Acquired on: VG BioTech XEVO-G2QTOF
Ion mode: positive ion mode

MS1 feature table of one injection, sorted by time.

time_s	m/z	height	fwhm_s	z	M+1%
681	622.277	5.5e2	2	-	-
681	382.310	4.1e2	1	-	-
681	279.094	6.9e2	4	-	-
681	315.196	3.7e2	3	-	-
681	251.184	6.8e2	1	-	-
681	199.182	3.8e2	1	-	-
681	451.287	3.7e2	1	-	-
681	479.280	7.7e2	2	-	-
681	188.959	4.9e2	7	-	-
681	615.406	7.6e2	2	-	-
681	661.410	5.7e2	1	-	-
681	229.142	6.8e2	3	-	-
681	114.092	4.8e2	1	-	-
681	85.077	4.7e2	1	-	-
681	174.127	4.0e2	1	-	-
682	181.123	6.4e2	2	-	-
682	341.211	3.5e2	2	-	-
682	103.132	4.5e2	1	-	-
682	451.282	3.4e2	2	-	-
682	600.411	6.5e2	0	-	-
682	181.121	3.8e2	1	-	-
682	170.099	3.6e2	2	-	-
683	190.961	4.8e2	3	-	-
683	251.188	4.4e2	1	-	-
683	174.129	4.6e2	4	-	-
683	158.097	3.3e2	5	-	-
683	142.100	3.6e2	0	-	-
683	484.410	4.0e2	1	-	-
683	279.097	5.0e2	1	-	-
683	88.079	4.4e2	2	-	-
684	526.434	3.8e2	2	-	-
684	422.308	3.5e2	2	-	-
684	436.397	3.6e2	1	-	-
684	429.403	6.2e2	3	-	-
684	170.101	4.1e2	1	-	-
684	429.409	5.5e2	2	-	-
684	190.956	4.5e2	1	-	-
684	381.237	3.8e2	1	-	-
685	252.216	3.5e2	1	-	-
685	130.160	3.9e2	2	-	-
685	182.191	4.5e2	4	-	-
685	88.077	4.4e2	3	-	-
685	621.275	3.5e2	2	-	-
687	623.282	5.2e2	2	-	-
687	181.124	6.5e2	0	-	-
687	422.383	3.5e2	2	-	-
687	615.407	5.9e2	3	1	43
687	315.192	4.5e2	1	-	-
687	149.025	4.1e2	4	-	-
687	600.397	4.0e2	2	-	-
687	510.439	3.4e2	1	-	-
687	661.409	4.8e2	2	-	-
687	171.150	6.8e2	6	-	-
687	479.282	4.3e2	2	-	-
687	157.135	3.6e2	3	-	-
688	381.243	8.1e2	4	1	42
688	382.315	4.9e2	1	-	-
688	190.958	5.6e2	1	-	-
688	229.146	5.1e2	1	-	-
688	339.340	7.2e2	1	-	-
688	182.189	3.7e2	1	-	-
689	85.077	5.4e2	7	-	-
689	252.217	3.8e2	1	-	-
689	147.932	5.8e2	5	-	-
689	599.419	3.4e2	1	-	-
689	188.958	5.8e2	4	-	-
689	279.092	7.0e2	2	-	-
689	139.122	5.5e2	1	-	-
689	381.238	3.6e2	1	-	-
689	215.125	3.5e2	1	-	-
690	170.094	3.5e2	1	-	-
690	158.094	3.5e2	2	-	-
690	102.092	4.3e2	1	-	-
690	279.099	4.5e2	1	-	-
690	130.159	3.8e2	2	-	-
690	279.093	7.0e2	1	-	-
691	599.408	5.9e2	1	-	-
691	637.272	5.0e2	1	-	-
691	640.286	8.2e2	2	-	-
691	1261.554	6.3e2	1	1	60
691	654.261	3.7e2	1	-	-
691	671.283	3.7e2	1	-	-
691	611.292	3.5e2	1	-	-
691	251.185	4.0e2	1	-	-
692	274.137	4.1e2	1	-	-
692	621.273	7.9e2	2	-	-
692	629.272	6.9e2	4	-	-
692	637.258	4.9e2	1	-	-
692	1236.553	3.4e2	1	-	-
692	1216.609	7.5e2	1	-	-
692	694.297	3.6e2	1	-	-
692	645.246	4.2e2	2	-	-
692	599.399	4.1e2	2	-	-
692	567.419	8.0e2	3	1	49
692	608.191	5.5e2	2	-	-
692	624.292	4.7e2	2	-	-
692	671.268	7.7e2	3	1	47
692	1235.562	3.5e2	1	-	-
693	207.161	4.5e2	0	-	-
693	279.096	4.9e2	1	-	-
693	599.407	4.3e2	1	-	-
694	102.091	4.2e2	1	-	-
694	188.959	4.1e2	3	-	-
694	279.095	6.5e2	2	-	-
694	610.274	3.3e2	1	-	-
694	190.959	5.5e2	1	-	-
694	251.184	6.1e2	3	-	-
695	171.150	5.8e2	9	-	-
695	130.161	4.8e2	2	-	-
695	621.275	5.5e2	1	-	-
695	279.093	6.6e2	1	-	-
695	182.192	5.1e2	1	-	-
695	174.129	4.8e2	1	-	-
695	607.220	3.9e2	1	-	-
696	102.091	4.0e2	1	-	-
696	382.318	3.7e2	2	-	-
696	114.093	4.2e2	1	-	-
696	103.132	3.9e2	1	-	-
696	285.298	3.7e2	2	-	-
696	621.276	3.6e2	2	-	-
696	149.023	3.6e2	3	-	-
697	187.126	3.5e2	1	-	-
697	279.088	3.3e2	1	-	-
697	190.958	5.0e2	5	-	-
697	251.187	5.6e2	2	-	-
698	336.324	4.4e2	2	-	-
698	279.095	7.9e2	3	-	-
698	607.237	3.4e2	1	-	-
698	391.280	4.3e2	1	-	-
698	336.330	3.8e2	1	-	-
698	158.094	3.7e2	1	-	-
698	188.957	5.3e2	2	-	-
698	147.932	6.1e2	3	-	-
699	609.293	5.5e2	1	-	-
699	215.127	5.3e2	2	-	-
699	139.120	3.5e2	1	-	-
699	251.184	3.4e2	1	-	-
699	338.342	6.7e2	2	1	36
699	251.189	4.5e2	1	-	-
700	149.932	4.1e2	1	-	-
700	130.161	4.0e2	2	-	-
700	252.216	3.6e2	1	-	-
700	103.133	3.5e2	1	-	-
700	284.291	4.2e2	1	-	-
700	436.344	4.9e2	1	-	-
700	338.340	6.7e2	2	-	-
700	85.077	6.5e2	5	-	-
701	102.093	3.6e2	1	-	-
701	170.097	4.9e2	1	-	-
701	803.535	3.5e2	1	-	-
701	414.268	5.7e2	1	1	17
701	261.150	3.4e2	2	-	-
701	331.209	3.4e2	1	-	-
701	103.131	4.5e2	1	-	-
701	609.303	3.6e2	1	-	-
701	429.241	8.0e2	2	1	30
701	182.189	4.4e2	1	-	-
702	150.028	4.4e2	2	-	-
702	139.121	3.4e2	1	-	-
702	174.128	4.4e2	6	-	-
702	171.150	6.0e2	5	-	-
703	215.126	5.0e2	4	-	-
703	259.155	4.0e2	1	-	-
703	413.265	6.1e2	2	-	-
703	338.343	5.7e2	4	-	-
703	301.163	3.5e2	2	-	-
703	190.958	5.0e2	3	-	-
704	372.316	5.2e2	1	-	-
704	182.191	5.2e2	1	-	-
704	188.959	4.7e2	5	-	-
704	129.055	4.1e2	2	-	-
704	608.301	6.9e2	1	-	-
704	279.159	5.0e2	2	-	-
704	103.133	4.6e2	2	-	-
704	102.092	4.4e2	1	-	-
704	251.188	3.5e2	1	-	-
704	608.291	6.2e2	3	-	-
704	190.959	4.6e2	1	-	-
704	130.163	3.4e2	1	-	-
705	215.124	4.9e2	2	-	-
705	259.154	4.3e2	1	-	-
705	103.130	3.4e2	1	-	-
705	151.097	3.8e2	1	-	-
705	190.957	4.5e2	1	-	-
705	88.077	4.7e2	1	-	-
706	158.097	3.9e2	3	-	-
706	190.961	5.2e2	1	-	-
706	834.565	5.6e2	0	-	-
706	663.372	3.4e2	1	-	-
706	251.185	5.3e2	2	-	-
706	461.329	4.4e2	0	1	32
706	739.489	4.3e2	3	-	-
706	744.439	3.7e2	1	-	-
707	720.419	4.8e2	1	-	-
707	785.441	3.8e2	1	-	-
707	766.501	5.3e2	1	-	-
707	786.463	4.9e2	2	-	-
707	703.413	4.9e2	0	-	-
707	835.565	6.2e2	1	1	25
707	88.077	5.3e2	1	-	-
707	790.552	4.4e2	2	-	-
707	728.465	3.4e2	1	-	-
707	778.545	6.8e2	2	1	42
707	767.516	3.4e2	1	-	-
707	739.473	3.3e2	1	-	-
707	461.322	4.5e2	1	-	-
707	817.561	4.0e2	2	1	64
707	567.442	3.5e2	1	-	-
707	279.093	6.6e2	1	-	-
707	794.563	4.0e2	2	-	-
707	822.531	3.5e2	1	1	59
707	759.416	3.4e2	2	-	-
707	501.357	5.8e2	3	1	25
707	170.097	4.7e2	1	-	-
707	605.370	4.0e2	1	1	31
707	808.525	5.7e2	2	1	49
708	251.187	5.0e2	1	-	-
708	685.426	3.7e2	2	-	-
708	174.130	3.6e2	2	-	-
708	698.453	5.7e2	2	-	-
708	686.445	4.4e2	2	1	40
708	658.418	3.4e2	2	-	-
708	720.421	4.8e2	1	1	48
708	645.403	3.5e2	2	-	-
708	822.531	4.5e2	1	-	-
708	541.389	5.2e2	2	-	-
708	703.402	4.3e2	0	-	-
708	770.498	5.2e2	1	-	-
708	171.152	5.2e2	1	-	-
709	743.438	6.6e2	1	-	-
709	174.128	4.4e2	1	-	-
709	769.496	5.6e2	1	-	-
710	174.129	4.8e2	1	-	-
710	114.092	4.5e2	1	-	-
710	88.076	4.1e2	2	-	-
710	764.526	5.9e2	1	-	-
710	769.482	6.0e2	1	-	-
710	215.126	4.3e2	4	-	-
710	171.149	6.2e2	7	-	-
711	259.150	3.6e2	1	-	-
711	215.123	3.7e2	1	-	-
711	251.185	4.5e2	1	-	-
711	382.312	3.8e2	2	-	-
712	149.022	4.5e2	2	-	-
712	139.124	6.7e2	5	-	-
713	130.159	3.8e2	2	-	-
713	608.295	4.8e2	4	-	-
713	158.098	4.3e2	3	-	-
713	190.957	5.0e2	2	-	-
713	103.133	4.7e2	2	-	-
714	606.286	5.8e2	5	-	-
714	170.097	5.5e2	1	-	-
714	174.128	4.2e2	1	-	-
714	102.092	4.6e2	3	-	-
715	149.931	5.2e2	4	-	-
715	188.955	4.6e2	1	-	-
715	182.191	4.9e2	2	-	-
715	149.024	4.3e2	1	-	-
715	279.094	7.5e2	2	-	-
715	174.126	4.4e2	1	-	-
716	331.210	3.3e2	1	-	-
716	251.186	5.6e2	3	1	28
716	170.093	3.7e2	1	-	-
716	215.125	6.3e2	2	-	-
716	338.341	5.7e2	8	-	-
718	111.022	3.9e2	2	-	-
718	215.129	5.9e2	2	-	-
718	419.317	6.3e2	2	-	-
718	382.317	3.7e2	2	-	-
718	114.093	3.6e2	3	-	-
719	149.934	3.6e2	1	-	-
719	149.025	3.5e2	6	-	-
719	252.220	3.4e2	1	-	-
719	170.098	4.2e2	4	-	-
719	158.097	4.7e2	6	-	-
719	419.309	4.2e2	1	-	-
719	102.092	4.9e2	2	-	-
719	251.187	3.4e2	3	-	-
719	606.288	3.7e2	1	-	-
719	259.153	3.4e2	2	-	-
720	171.151	5.9e2	4	-	-
720	88.078	4.8e2	1	-	-
720	251.183	3.7e2	1	-	-
720	200.200	3.5e2	1	-	-
721	215.125	4.4e2	3	-	-
721	607.292	5.1e2	2	-	-
721	130.160	5.4e2	1	-	-
721	85.077	6.0e2	3	-	-
721	113.108	3.8e2	1	-	-
721	259.150	3.9e2	1	-	-
722	174.129	5.0e2	1	-	-
722	207.160	8.0e2	9	-	-
722	158.098	6.0e2	2	-	-
722	251.184	5.3e2	1	-	-
722	170.096	4.0e2	2	-	-
722	147.933	5.9e2	1	-	-
722	139.124	6.2e2	5	-	-
722	607.301	5.0e2	1	-	-
722	200.206	3.5e2	0	-	-
723	102.093	4.4e2	1	-	-
723	607.292	5.8e2	1	-	-
723	182.191	5.3e2	2	1	13
723	114.093	4.4e2	1	-	-
723	188.959	6.3e2	2	-	-
724	102.092	3.8e2	1	-	-
724	217.106	3.6e2	1	-	-
725	340.347	6.0e2	1	-	-
725	321.316	4.8e2	1	-	-
725	606.286	5.0e2	1	-	-
725	607.293	4.4e2	1	-	-
725	340.356	4.0e2	1	-	-
725	321.319	6.8e2	2	1	25
725	147.932	6.5e2	2	-	-
725	259.153	3.8e2	1	-	-
725	190.958	7.0e2	1	-	-
725	226.183	3.5e2	2	-	-
726	130.160	5.1e2	5	-	-
726	170.097	4.5e2	2	-	-
726	215.129	4.2e2	1	-	-
726	340.347	4.3e2	1	-	-
726	251.185	5.3e2	1	-	-
726	174.129	3.6e2	1	-	-
726	419.317	3.7e2	1	-	-
727	149.024	3.8e2	2	-	-
727	103.957	3.4e2	0	-	-
728	382.314	3.3e2	1	-	-
728	251.187	5.8e2	3	-	-
728	606.285	4.1e2	1	-	-
729	170.096	4.0e2	4	-	-
729	613.488	3.9e2	1	-	-
729	88.077	5.9e2	1	-	-
729	215.124	4.5e2	1	-	-
729	331.212	3.4e2	2	-	-
729	607.301	4.0e2	1	-	-
730	797.523	3.6e2	1	-	-
730	182.191	4.0e2	2	-	-
730	792.560	4.3e2	1	-	-
730	187.127	3.5e2	1	-	-
731	215.129	3.9e2	1	-	-
731	158.096	5.3e2	2	-	-
731	188.959	5.2e2	3	-	-
731	190.959	4.9e2	4	-	-
732	251.187	4.8e2	5	-	-
732	215.127	3.6e2	2	-	-
732	139.124	6.4e2	5	-	-
732	171.150	4.8e2	3	-	-
732	331.210	3.5e2	1	-	-
733	607.291	5.3e2	1	-	-
733	182.191	4.2e2	3	-	-
733	102.091	3.6e2	2	-	-
733	139.121	5.7e2	1	-	-
733	279.091	4.6e2	1	-	-
734	103.132	5.1e2	2	-	-
734	171.149	4.4e2	2	-	-
734	158.097	7.1e2	3	-	-
735	215.128	5.5e2	2	-	-
735	149.932	5.2e2	6	-	-
735	170.099	3.5e2	1	-	-
736	174.129	3.9e2	1	-	-
736	279.094	7.4e2	4	-	-
736	85.077	5.5e2	1	-	-
736	158.099	5.4e2	1	-	-
737	215.126	5.0e2	3	-	-
737	610.179	4.5e2	0	-	-
737	259.149	3.4e2	1	-	-
737	149.023	3.6e2	0	-	-
737	182.193	3.4e2	1	-	-
737	102.093	5.3e2	3	-	-
738	279.095	7.0e2	4	-	-
738	139.124	6.4e2	4	-	-
738	215.128	4.8e2	2	-	-
738	171.149	4.6e2	3	-	-
738	170.096	3.8e2	3	-	-
738	190.956	4.5e2	1	-	-
739	612.187	7.7e2	1	-	-
739	130.160	3.4e2	1	-	-
739	259.153	3.4e2	4	-	-
739	217.105	4.3e2	1	-	-
739	170.099	3.7e2	1	-	-
739	382.319	4.2e2	1	-	-
739	251.184	3.8e2	2	-	-
739	147.932	6.5e2	3	-	-
739	101.070	5.8e2	1	-	-
740	182.189	3.9e2	1	-	-
740	612.184	7.6e2	2	-	-
740	638.218	4.8e2	2	-	-
740	190.959	4.4e2	7	-	-
741	130.162	3.5e2	0	-	-
741	171.151	5.1e2	1	-	-
741	102.093	4.1e2	4	-	-
741	613.187	3.5e2	1	-	-
741	279.096	7.2e2	2	-	-
741	338.345	6.3e2	1	-	-
742	88.077	4.6e2	1	-	-
742	638.218	3.7e2	1	-	-
742	611.192	6.3e2	1	-	-
742	188.958	5.4e2	5	-	-
742	114.092	3.4e2	1	-	-
742	174.132	3.7e2	1	-	-
743	139.127	3.5e2	1	-	-
